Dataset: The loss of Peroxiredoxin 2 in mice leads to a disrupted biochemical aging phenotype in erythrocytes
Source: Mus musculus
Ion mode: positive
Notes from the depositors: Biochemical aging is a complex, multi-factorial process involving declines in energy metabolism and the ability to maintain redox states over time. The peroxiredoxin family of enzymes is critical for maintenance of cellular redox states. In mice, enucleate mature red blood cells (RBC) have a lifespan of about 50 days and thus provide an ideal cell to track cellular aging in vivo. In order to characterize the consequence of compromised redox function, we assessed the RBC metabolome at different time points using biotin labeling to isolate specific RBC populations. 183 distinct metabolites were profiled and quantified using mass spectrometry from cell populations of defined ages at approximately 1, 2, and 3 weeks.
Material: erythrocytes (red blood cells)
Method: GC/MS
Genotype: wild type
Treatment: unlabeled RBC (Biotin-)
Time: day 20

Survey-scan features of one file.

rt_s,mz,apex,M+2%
182,181.5,7.1e5,-
182,97.1,9.0e5,-
182,186.1,2.2e7,-
182,175.4,5.3e6,-
182,183.1,1.8e6,-
182,144.7,1.3e6,-
182,236.1,6.6e5,-
183,221.1,9.4e7,12
183,205.1,7.3e6,19
183,95.0,1.3e6,-
183,225.1,4.8e5,-
184,218.2,4.1e5,-
184,218.9,3.6e5,-
185,187.3,1.6e6,-
187,130.1,4.7e6,-
187,144.1,1.5e6,-
189,151.1,7.8e5,-
189,244.0,4.0e5,-
190,58.1,1.7e6,-
190,187.2,3.6e5,-
191,146.1,3.9e5,-
191,155.0,2.0e6,6
191,146.4,1.1e6,-
191,181.1,9.9e5,29
191,147.1,8.8e6,8
191,153.0,4.6e6,-
191,66.1,9.0e5,-
191,131.0,8.0e5,-
191,152.1,6.6e5,-
191,145.6,5.0e5,-
191,93.0,4.3e5,-
193,116.0,4.8e5,-
193,187.5,4.4e5,-
197,149.1,6.3e5,10
197,71.9,4.4e5,-
198,56.1,1.3e6,-
198,69.1,6.9e5,-
198,144.1,4.7e5,-
199,89.1,6.2e5,8
201,143.1,6.0e5,-
